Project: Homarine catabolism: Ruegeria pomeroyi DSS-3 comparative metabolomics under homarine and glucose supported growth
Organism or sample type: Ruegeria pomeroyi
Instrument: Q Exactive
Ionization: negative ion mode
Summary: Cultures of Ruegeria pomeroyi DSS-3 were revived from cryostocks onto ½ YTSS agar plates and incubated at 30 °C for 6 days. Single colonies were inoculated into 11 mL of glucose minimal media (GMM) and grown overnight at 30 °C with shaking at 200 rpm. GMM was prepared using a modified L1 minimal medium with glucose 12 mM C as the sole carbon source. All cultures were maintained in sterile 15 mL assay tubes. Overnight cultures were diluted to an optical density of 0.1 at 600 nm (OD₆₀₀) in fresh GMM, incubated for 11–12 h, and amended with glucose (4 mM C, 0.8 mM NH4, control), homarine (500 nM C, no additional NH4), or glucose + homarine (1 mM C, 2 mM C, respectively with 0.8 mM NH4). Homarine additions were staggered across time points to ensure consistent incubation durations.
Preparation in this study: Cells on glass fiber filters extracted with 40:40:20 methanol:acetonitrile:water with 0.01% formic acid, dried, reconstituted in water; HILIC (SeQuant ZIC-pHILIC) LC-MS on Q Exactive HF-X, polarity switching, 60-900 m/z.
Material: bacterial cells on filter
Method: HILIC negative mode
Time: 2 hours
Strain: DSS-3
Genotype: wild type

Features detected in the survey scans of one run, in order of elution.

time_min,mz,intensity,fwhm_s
5.29,61.0049,5.2e4,11
5.29,366.0350,5.2e4,44
5.29,206.1626,4.0e4,31
5.29,146.0237,3.5e4,7
5.29,123.4174,3.4e4,17
5.31,215.0093,4.3e4,55
5.31,203.0933,3.8e4,11
5.31,79.0289,3.5e4,9
5.32,164.0708,2.5e5,27
5.32,177.0774,1.3e5,7
5.32,158.0462,6.7e4,10
5.32,258.9211,6.5e4,78
5.32,312.8990,5.2e4,38
5.32,95.0601,3.8e4,14
5.34,119.0239,6.6e4,12
5.34,172.1210,5.5e4,29
5.34,126.0298,4.6e4,27
5.34,134.0587,3.9e4,9
5.36,109.0508,4.4e4,13
5.36,71.0126,3.8e4,4
5.36,123.3939,3.3e4,9
5.37,134.9720,5.3e4,23
5.39,332.8842,6.5e4,25
5.39,61.0206,6.3e4,6
5.39,268.9461,4.8e4,40
5.39,328.0453,3.5e4,7
5.39,141.0195,3.3e4,9
5.42,311.1688,6.8e4,184
5.44,213.0735,8.8e4,8
5.45,109.0508,4.4e4,12
5.47,337.3310,3.3e4,7
5.48,190.0728,8.4e4,45
5.48,184.0622,7.3e4,13
5.48,185.0825,6.9e4,16
5.48,114.9351,6.8e4,12
5.48,146.0350,5.3e4,27
5.48,156.0559,5.2e4,5
5.48,158.0715,4.4e4,10
5.48,150.0299,4.1e4,10
5.50,107.0432,3.6e5,29
